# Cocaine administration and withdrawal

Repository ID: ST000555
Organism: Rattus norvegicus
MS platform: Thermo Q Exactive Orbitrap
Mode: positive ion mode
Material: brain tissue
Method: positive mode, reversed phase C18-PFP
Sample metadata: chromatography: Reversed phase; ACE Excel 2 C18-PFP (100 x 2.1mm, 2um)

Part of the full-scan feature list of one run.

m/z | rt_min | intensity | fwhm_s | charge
313.2 | 2.60 | 2.3e4 | 4 | -
195.1 | 2.61 | 7.9e4 | 7 | -
717.5 | 2.61 | 7.7e4 | 3 | 1
414.0 | 2.61 | 6.2e4 | 3 | -
311.2 | 2.61 | 5.9e4 | 2 | -
453.9 | 2.61 | 5.6e4 | 4 | -
712.0 | 2.61 | 5.3e4 | 4 | -
228.2 | 2.61 | 2.7e4 | 7 | -
524.0 | 2.62 | 5.3e4 | 7 | 1
193.3 | 2.62 | 3.0e4 | 4 | -
725.5 | 2.62 | 6.8e4 | 4 | -
427.1 | 2.62 | 5.8e4 | 2 | -
209.9 | 2.62 | 4.1e4 | 7 | -
502.3 | 2.62 | 3.4e4 | 4 | -
514.8 | 2.62 | 3.1e4 | 2 | -
622.7 | 2.62 | 2.9e4 | 3 | -
775.1 | 2.62 | 2.4e4 | 5 | 1
720.3 | 2.63 | 8.8e4 | 3 | -
580.2 | 2.63 | 8.3e4 | 2 | 1
526.2 | 2.63 | 6.3e4 | 2 | 1
600.3 | 2.63 | 6.0e4 | 2 | -
327.2 | 2.63 | 4.2e4 | 2 | 1
853.0 | 2.63 | 3.7e4 | 3 | -
900.2 | 2.63 | 3.6e4 | 4 | 1
349.2 | 2.63 | 3.3e4 | 2 | 1
557.8 | 2.63 | 2.7e4 | 3 | 1
333.1 | 2.63 | 2.6e4 | 5 | -
295.2 | 2.64 | 4.7e4 | 2 | 1
209.1 | 2.64 | 4.6e4 | 9 | -
834.6 | 2.64 | 4.0e4 | 3 | 1
852.5 | 2.64 | 3.3e4 | 2 | -
712.3 | 2.64 | 2.8e4 | 3 | -
375.1 | 2.64 | 2.5e4 | 3 | -
784.6 | 2.64 | 7.2e4 | 2 | -
872.3 | 2.64 | 3.1e4 | 3 | 1
177.1 | 2.64 | 2.8e4 | 8 | -
224.1 | 2.65 | 3.5e4 | 6 | -
757.0 | 2.66 | 5.8e4 | 3 | 1
267.9 | 2.67 | 1.0e5 | 2 | 1
488.7 | 2.67 | 8.4e4 | 3 | 1
212.2 | 2.67 | 6.0e4 | 7 | -
650.9 | 2.67 | 4.2e4 | 3 | 1
674.6 | 2.67 | 3.7e4 | 2 | -
626.1 | 2.67 | 2.8e4 | 6 | -
751.5 | 2.67 | 1.0e5 | 3 | 1
251.1 | 2.67 | 9.9e4 | 2 | 1
644.2 | 2.67 | 4.1e4 | 2 | -
674.1 | 2.68 | 7.2e4 | 2 | -
451.8 | 2.68 | 6.4e4 | 2 | -
597.9 | 2.68 | 4.7e4 | 2 | -
183.1 | 2.68 | 3.6e4 | 22 | -
312.9 | 2.68 | 3.3e4 | 1 | -
752.0 | 2.68 | 3.1e4 | 5 | -
449.0 | 2.68 | 3.1e4 | 4 | -
899.0 | 2.68 | 3.1e4 | 4 | -
262.0 | 2.68 | 2.9e4 | 4 | -
611.5 | 2.68 | 2.4e4 | 2 | -
367.8 | 2.68 | 1.0e5 | 3 | 1
460.9 | 2.68 | 3.4e4 | 3 | -
857.2 | 2.68 | 3.4e4 | 4 | -
539.5 | 2.68 | 2.8e4 | 3 | -
559.7 | 2.68 | 2.7e4 | 4 | -
284.2 | 2.68 | 2.5e4 | 2 | -
154.2 | 2.69 | 9.0e4 | 2 | -
367.2 | 2.69 | 6.4e4 | 3 | -
349.8 | 2.69 | 6.0e4 | 3 | -
232.0 | 2.69 | 5.0e4 | 4 | -
156.2 | 2.69 | 4.3e4 | 3 | -
352.1 | 2.69 | 4.2e4 | 3 | -
233.3 | 2.69 | 4.1e4 | 3 | -
261.6 | 2.69 | 3.4e4 | 2 | -
813.5 | 2.69 | 2.8e4 | 3 | -
896.0 | 2.69 | 2.7e4 | 4 | -
529.4 | 2.69 | 2.5e4 | 6 | -
357.5 | 2.69 | 2.4e4 | 3 | -
369.8 | 2.70 | 5.6e4 | 2 | -
353.0 | 2.70 | 4.3e4 | 2 | -
769.7 | 2.70 | 3.9e4 | 4 | -
722.5 | 2.70 | 3.8e4 | 2 | -
723.7 | 2.70 | 3.5e4 | 4 | -
851.4 | 2.70 | 3.3e4 | 2 | -
497.8 | 2.70 | 2.6e4 | 2 | -
386.0 | 2.70 | 2.4e4 | 4 | -
350.9 | 2.70 | 9.0e4 | 3 | -
231.0 | 2.70 | 7.6e4 | 3 | -
350.1 | 2.70 | 6.6e4 | 2 | -
705.3 | 2.70 | 4.8e4 | 2 | -
343.3 | 2.70 | 3.3e4 | 2 | -
384.0 | 2.70 | 3.2e4 | 2 | -
379.9 | 2.70 | 2.7e4 | 4 | -
576.7 | 2.70 | 2.7e4 | 4 | -
483.7 | 2.70 | 2.7e4 | 2 | -
839.4 | 2.70 | 2.5e4 | 2 | -
560.2 | 2.71 | 4.6e4 | 3 | -
82.9 | 2.71 | 3.4e4 | 3 | -
573.9 | 2.71 | 2.6e4 | 4 | -
704.7 | 2.72 | 5.8e4 | 3 | -
577.2 | 2.72 | 4.2e4 | 2 | -
939.1 | 2.72 | 2.6e4 | 3 | -
555.0 | 2.72 | 5.5e4 | 2 | 1
662.2 | 2.72 | 4.8e4 | 5 | -
457.3 | 2.72 | 4.6e4 | 2 | 1
152.2 | 2.72 | 4.5e4 | 24 | -
701.1 | 2.72 | 4.3e4 | 3 | 1
543.7 | 2.72 | 4.0e4 | 3 | 1
692.6 | 2.72 | 4.0e4 | 4 | -
184.1 | 2.72 | 3.7e4 | 5 | -
692.0 | 2.72 | 3.5e4 | 3 | -
697.0 | 2.72 | 3.5e4 | 3 | -
866.2 | 2.72 | 3.1e4 | 2 | -
622.3 | 2.72 | 2.9e4 | 3 | -
789.8 | 2.72 | 2.7e4 | 3 | 1
464.2 | 2.72 | 2.7e4 | 3 | -
206.1 | 2.72 | 2.6e4 | 3 | -
892.3 | 2.72 | 2.4e4 | 5 | 1
604.3 | 2.72 | 2.3e4 | 2 | -
438.0 | 2.73 | 6.7e4 | 4 | -
558.4 | 2.73 | 5.0e4 | 2 | -
554.0 | 2.73 | 3.3e4 | 2 | -
537.7 | 2.73 | 3.0e4 | 2 | -
695.1 | 2.73 | 2.8e4 | 6 | -
665.9 | 2.73 | 2.4e4 | 7 | -
527.4 | 2.73 | 2.3e4 | 4 | -
652.2 | 2.74 | 8.1e4 | 5 | 1
837.1 | 2.74 | 7.3e4 | 2 | -
669.6 | 2.74 | 6.7e4 | 2 | -
660.2 | 2.74 | 4.9e4 | 4 | 1
339.3 | 2.74 | 3.5e4 | 2 | -
557.8 | 2.74 | 3.4e4 | 2 | -
697.5 | 2.74 | 2.8e4 | 4 | -
662.7 | 2.74 | 2.6e4 | 6 | -
685.9 | 2.74 | 2.6e4 | 3 | -
681.7 | 2.74 | 2.4e4 | 2 | -
590.6 | 2.74 | 2.3e4 | 3 | -
815.1 | 2.74 | 6.2e4 | 2 | -
739.2 | 2.74 | 4.2e4 | 4 | -
536.4 | 2.74 | 3.8e4 | 5 | -
332.1 | 2.74 | 3.5e4 | 8 | -
349.0 | 2.74 | 2.8e4 | 5 | -
238.2 | 2.75 | 9.8e4 | 2 | 1
618.4 | 2.75 | 5.6e4 | 3 | -
240.1 | 2.75 | 3.8e4 | 2 | -
743.5 | 2.75 | 3.3e4 | 2 | -
947.8 | 2.75 | 2.5e4 | 6 | -
673.2 | 2.75 | 2.4e4 | 2 | -
824.3 | 2.76 | 4.4e4 | 2 | -
744.0 | 2.76 | 4.2e4 | 4 | 1
323.2 | 2.76 | 3.1e4 | 2 | 1
683.0 | 2.76 | 2.7e4 | 3 | -
595.2 | 2.76 | 4.3e4 | 4 | 1
531.4 | 2.76 | 2.5e4 | 3 | -
161.1 | 2.77 | 8.3e4 | 3 | -
619.7 | 2.77 | 4.2e4 | 2 | 1
741.3 | 2.77 | 3.8e4 | 5 | -
624.4 | 2.77 | 3.8e4 | 3 | 1
160.2 | 2.77 | 3.6e4 | 7 | -
179.2 | 2.77 | 2.8e4 | 6 | -
630.0 | 2.77 | 2.5e4 | 2 | -
493.6 | 2.78 | 1.0e5 | 3 | -
985.9 | 2.78 | 8.3e4 | 3 | -
655.2 | 2.78 | 7.8e4 | 4 | -
743.1 | 2.78 | 7.3e4 | 2 | -
536.0 | 2.78 | 6.6e4 | 5 | -
563.6 | 2.78 | 6.2e4 | 5 | 1
751.0 | 2.78 | 3.7e4 | 3 | -
928.1 | 2.78 | 3.3e4 | 3 | -
897.6 | 2.78 | 3.0e4 | 5 | -
635.3 | 2.78 | 2.7e4 | 4 | -
643.1 | 2.79 | 4.7e4 | 2 | -
803.8 | 2.79 | 4.4e4 | 4 | 1
751.4 | 2.79 | 4.2e4 | 3 | -
509.5 | 2.79 | 4.0e4 | 7 | -
872.7 | 2.79 | 3.8e4 | 4 | 1
742.4 | 2.79 | 3.5e4 | 4 | -
714.5 | 2.79 | 3.0e4 | 3 | 1
486.2 | 2.79 | 3.0e4 | 5 | 1
451.1 | 2.79 | 2.8e4 | 2 | -
796.6 | 2.79 | 2.5e4 | 4 | -
621.8 | 2.79 | 2.5e4 | 2 | -
870.1 | 2.79 | 2.3e4 | 3 | -
371.2 | 2.79 | 5.6e4 | 3 | 1
545.8 | 2.79 | 4.6e4 | 2 | -
809.3 | 2.79 | 3.7e4 | 5 | -
148.2 | 2.79 | 3.6e4 | 12 | -
928.6 | 2.79 | 3.5e4 | 10 | -
860.2 | 2.79 | 2.9e4 | 3 | -
459.0 | 2.79 | 2.5e4 | 2 | 1
167.1 | 2.80 | 6.9e4 | 9 | -
340.3 | 2.80 | 6.8e4 | 2 | 1
561.2 | 2.80 | 5.1e4 | 3 | -
882.2 | 2.80 | 3.9e4 | 4 | -
430.3 | 2.80 | 3.7e4 | 2 | -
216.0 | 2.80 | 3.3e4 | 3 | -
402.2 | 2.80 | 3.2e4 | 2 | -
522.0 | 2.80 | 3.2e4 | 2 | -
229.1 | 2.80 | 2.8e4 | 2 | -
440.5 | 2.80 | 2.7e4 | 4 | -
698.1 | 2.81 | 7.4e4 | 2 | -
187.0 | 2.81 | 6.8e4 | 12 | -
550.3 | 2.81 | 6.2e4 | 3 | -
698.8 | 2.81 | 5.9e4 | 2 | 1
647.9 | 2.81 | 5.1e4 | 3 | 1
524.2 | 2.81 | 4.7e4 | 2 | -
762.1 | 2.81 | 4.5e4 | 5 | 1
768.1 | 2.81 | 4.1e4 | 2 | -
896.7 | 2.81 | 3.8e4 | 3 | -
315.2 | 2.81 | 3.7e4 | 2 | -
550.8 | 2.81 | 3.6e4 | 7 | -
760.1 | 2.81 | 2.5e4 | 3 | -
623.6 | 2.81 | 2.4e4 | 3 | -
574.5 | 2.81 | 6.5e4 | 3 | -
454.3 | 2.81 | 6.0e4 | 2 | -
610.1 | 2.81 | 3.9e4 | 5 | -
339.2 | 2.81 | 3.6e4 | 4 | -
276.2 | 2.81 | 2.9e4 | 2 | -
813.0 | 2.81 | 2.8e4 | 2 | -
676.6 | 2.81 | 2.8e4 | 3 | -
694.3 | 2.81 | 2.7e4 | 6 | -
767.2 | 2.81 | 2.7e4 | 3 | -
573.6 | 2.82 | 3.9e4 | 4 | -
532.4 | 2.82 | 3.9e4 | 6 | -
333.2 | 2.82 | 3.8e4 | 2 | -
868.0 | 2.82 | 3.4e4 | 5 | -
334.2 | 2.82 | 3.1e4 | 3 | -
532.9 | 2.82 | 2.6e4 | 6 | -
651.6 | 2.83 | 4.8e4 | 7 | -
194.1 | 2.83 | 4.7e4 | 4 | -
271.1 | 2.83 | 3.8e4 | 3 | -
660.9 | 2.83 | 2.8e4 | 5 | -
267.2 | 2.83 | 2.7e4 | 2 | -
462.1 | 2.83 | 2.5e4 | 5 | -
478.9 | 2.83 | 2.5e4 | 3 | -
646.3 | 2.83 | 2.4e4 | 8 | -
753.7 | 2.84 | 1.0e5 | 2 | -
594.3 | 2.84 | 9.5e4 | 3 | 1
752.1 | 2.84 | 9.0e4 | 2 | -
846.2 | 2.84 | 8.0e4 | 4 | -
399.2 | 2.84 | 7.8e4 | 3 | 1
475.9 | 2.84 | 6.2e4 | 3 | -
637.9 | 2.84 | 4.6e4 | 3 | -
775.0 | 2.84 | 4.5e4 | 2 | 1
484.8 | 2.84 | 4.3e4 | 2 | -
476.9 | 2.84 | 4.1e4 | 3 | 1
772.4 | 2.84 | 3.6e4 | 3 | -
891.3 | 2.84 | 3.1e4 | 7 | -
847.5 | 2.84 | 3.1e4 | 3 | 1
642.5 | 2.84 | 2.9e4 | 4 | -
615.0 | 2.84 | 2.9e4 | 3 | -
806.1 | 2.84 | 2.6e4 | 3 | -
595.6 | 2.84 | 2.6e4 | 3 | -
829.7 | 2.84 | 7.3e4 | 3 | -
508.0 | 2.84 | 6.1e4 | 3 | -
890.6 | 2.84 | 4.8e4 | 3 | -
797.1 | 2.84 | 4.0e4 | 4 | -
784.0 | 2.84 | 2.7e4 | 6 | -
396.3 | 2.84 | 2.7e4 | 2 | -
860.8 | 2.85 | 8.7e4 | 3 | -
830.0 | 2.85 | 5.8e4 | 3 | -
547.0 | 2.85 | 4.3e4 | 4 | -
835.5 | 2.85 | 3.7e4 | 3 | -
505.9 | 2.85 | 3.3e4 | 2 | -
278.1 | 2.85 | 3.3e4 | 4 | -
746.6 | 2.85 | 2.6e4 | 6 | -
606.3 | 2.85 | 2.5e4 | 6 | -
658.2 | 2.86 | 9.4e4 | 3 | 1
717.7 | 2.86 | 5.4e4 | 4 | -
760.5 | 2.86 | 4.6e4 | 5 | -
665.7 | 2.86 | 4.4e4 | 4 | -
728.7 | 2.86 | 3.9e4 | 2 | 1
859.8 | 2.86 | 3.5e4 | 4 | -
846.9 | 2.86 | 3.5e4 | 2 | -
235.4 | 2.86 | 3.3e4 | 3 | -
615.4 | 2.86 | 3.2e4 | 2 | -
397.1 | 2.86 | 3.2e4 | 3 | -
829.2 | 2.86 | 2.9e4 | 4 | -
667.3 | 2.86 | 7.8e4 | 2 | -
546.5 | 2.86 | 7.0e4 | 5 | 1
445.1 | 2.86 | 6.5e4 | 3 | -
888.3 | 2.86 | 6.4e4 | 3 | -
314.2 | 2.86 | 6.1e4 | 2 | -
605.8 | 2.86 | 6.0e4 | 7 | -
646.6 | 2.86 | 6.0e4 | 2 | -
808.2 | 2.86 | 5.3e4 | 4 | -
500.6 | 2.86 | 5.1e4 | 2 | 1
623.7 | 2.86 | 4.9e4 | 6 | -
695.8 | 2.86 | 4.6e4 | 5 | 1
697.9 | 2.86 | 3.6e4 | 2 | -
456.8 | 2.86 | 3.6e4 | 2 | -
901.7 | 2.86 | 3.5e4 | 3 | -
633.0 | 2.86 | 3.5e4 | 4 | -
518.9 | 2.86 | 3.2e4 | 3 | -
621.2 | 2.86 | 2.9e4 | 3 | -
678.3 | 2.86 | 2.5e4 | 5 | -
791.1 | 2.86 | 2.4e4 | 2 | -
468.7 | 2.87 | 7.5e4 | 3 | -
666.4 | 2.87 | 5.1e4 | 4 | -
571.3 | 2.87 | 3.9e4 | 2 | -
716.7 | 2.87 | 3.6e4 | 2 | -
645.9 | 2.87 | 3.6e4 | 2 | -
663.4 | 2.87 | 3.6e4 | 3 | -
596.3 | 2.87 | 3.3e4 | 3 | -
548.6 | 2.87 | 2.9e4 | 2 | -
602.0 | 2.87 | 2.8e4 | 4 | -
556.1 | 2.87 | 2.3e4 | 4 | -
667.0 | 2.88 | 1.0e5 | 3 | 1
679.8 | 2.88 | 6.7e4 | 3 | -
567.6 | 2.88 | 5.9e4 | 2 | -
529.2 | 2.88 | 5.0e4 | 6 | -
715.3 | 2.88 | 3.1e4 | 2 | -
833.5 | 2.88 | 2.7e4 | 6 | -
677.7 | 2.88 | 2.6e4 | 5 | -
831.5 | 2.88 | 5.2e4 | 3 | -
775.4 | 2.88 | 4.1e4 | 2 | -
768.4 | 2.88 | 3.7e4 | 2 | -
853.0 | 2.88 | 3.4e4 | 5 | -
985.4 | 2.88 | 3.2e4 | 4 | -
983.6 | 2.88 | 3.1e4 | 3 | 1
682.5 | 2.88 | 2.8e4 | 3 | -
208.3 | 2.88 | 2.6e4 | 7 | -
662.4 | 2.88 | 2.4e4 | 4 | -
373.0 | 2.89 | 6.5e4 | 4 | -
823.8 | 2.89 | 5.3e4 | 3 | -
858.9 | 2.89 | 5.2e4 | 2 | -
756.3 | 2.89 | 4.4e4 | 2 | -
970.3 | 2.89 | 3.9e4 | 2 | -
275.0 | 2.89 | 3.6e4 | 3 | -
837.9 | 2.89 | 3.3e4 | 4 | -
374.0 | 2.89 | 2.8e4 | 3 | -
564.7 | 2.89 | 2.6e4 | 3 | 1
391.8 | 2.89 | 2.4e4 | 2 | -
540.7 | 2.90 | 8.2e4 | 3 | 1
687.6 | 2.90 | 6.2e4 | 2 | -
617.2 | 2.90 | 5.7e4 | 4 | 1
413.8 | 2.90 | 5.0e4 | 2 | -
997.1 | 2.90 | 4.9e4 | 3 | 1
849.4 | 2.90 | 4.3e4 | 4 | -
937.9 | 2.90 | 3.9e4 | 2 | -
980.3 | 2.90 | 3.8e4 | 4 | 1
411.9 | 2.90 | 3.7e4 | 3 | -
908.1 | 2.90 | 3.6e4 | 3 | -
999.0 | 2.90 | 3.4e4 | 3 | -
925.8 | 2.90 | 2.9e4 | 2 | -
700.4 | 2.90 | 2.9e4 | 2 | -
978.7 | 2.90 | 2.7e4 | 3 | -
952.4 | 2.90 | 2.7e4 | 2 | -
768.7 | 2.90 | 2.7e4 | 3 | -
912.4 | 2.90 | 2.6e4 | 9 | -
895.9 | 2.90 | 2.6e4 | 3 | -
277.6 | 2.90 | 2.6e4 | 4 | -
933.7 | 2.90 | 2.5e4 | 4 | -
660.5 | 2.90 | 2.5e4 | 3 | -
841.3 | 2.90 | 2.5e4 | 2 | -
441.8 | 2.90 | 1.0e5 | 2 | 1
865.7 | 2.90 | 6.8e4 | 4 | 1
892.4 | 2.90 | 4.9e4 | 3 | -
749.9 | 2.90 | 4.5e4 | 3 | -
453.9 | 2.90 | 3.9e4 | 2 | -
587.7 | 2.90 | 3.8e4 | 4 | -
902.8 | 2.90 | 3.8e4 | 3 | 1
926.9 | 2.90 | 3.7e4 | 2 | -
277.1 | 2.90 | 3.7e4 | 2 | -
664.9 | 2.90 | 3.7e4 | 6 | -
957.6 | 2.90 | 2.6e4 | 4 | -
680.8 | 2.90 | 2.3e4 | 15 | -
866.1 | 2.91 | 1.0e5 | 2 | -
439.8 | 2.91 | 9.7e4 | 2 | -
567.2 | 2.91 | 9.6e4 | 3 | -
727.0 | 2.91 | 7.0e4 | 2 | 1
919.5 | 2.91 | 5.9e4 | 2 | -
891.9 | 2.91 | 4.9e4 | 2 | -
811.7 | 2.91 | 4.9e4 | 4 | -
865.2 | 2.91 | 4.9e4 | 3 | -
755.7 | 2.91 | 4.6e4 | 5 | -
83.0 | 2.91 | 3.4e4 | 11 | -
881.9 | 2.91 | 3.3e4 | 5 | -
643.7 | 2.91 | 3.0e4 | 4 | -
824.9 | 2.91 | 2.8e4 | 4 | -
832.4 | 2.91 | 2.7e4 | 9 | -
300.2 | 2.91 | 2.5e4 | 4 | -
836.1 | 2.91 | 2.4e4 | 3 | -
142.1 | 2.92 | 7.2e4 | 2 | -
213.0 | 2.92 | 6.0e4 | 3 | -
800.0 | 2.92 | 5.1e4 | 2 | -
863.5 | 2.92 | 4.7e4 | 2 | 1
552.1 | 2.92 | 4.6e4 | 1 | -
924.7 | 2.92 | 4.5e4 | 3 | -
689.7 | 2.92 | 4.5e4 | 4 | 1
772.3 | 2.92 | 4.4e4 | 2 | -
213.9 | 2.92 | 4.4e4 | 2 | -
661.7 | 2.92 | 3.8e4 | 6 | -
676.8 | 2.92 | 3.7e4 | 5 | -
588.2 | 2.92 | 3.3e4 | 5 | -
839.4 | 2.92 | 3.2e4 | 8 | -
895.1 | 2.92 | 3.0e4 | 4 | -
767.9 | 2.92 | 2.9e4 | 4 | -
946.5 | 2.92 | 2.7e4 | 2 | -
609.1 | 2.92 | 2.6e4 | 5 | -
751.7 | 2.92 | 2.4e4 | 2 | -
329.2 | 2.92 | 2.4e4 | 3 | -
881.1 | 2.92 | 2.3e4 | 5 | -
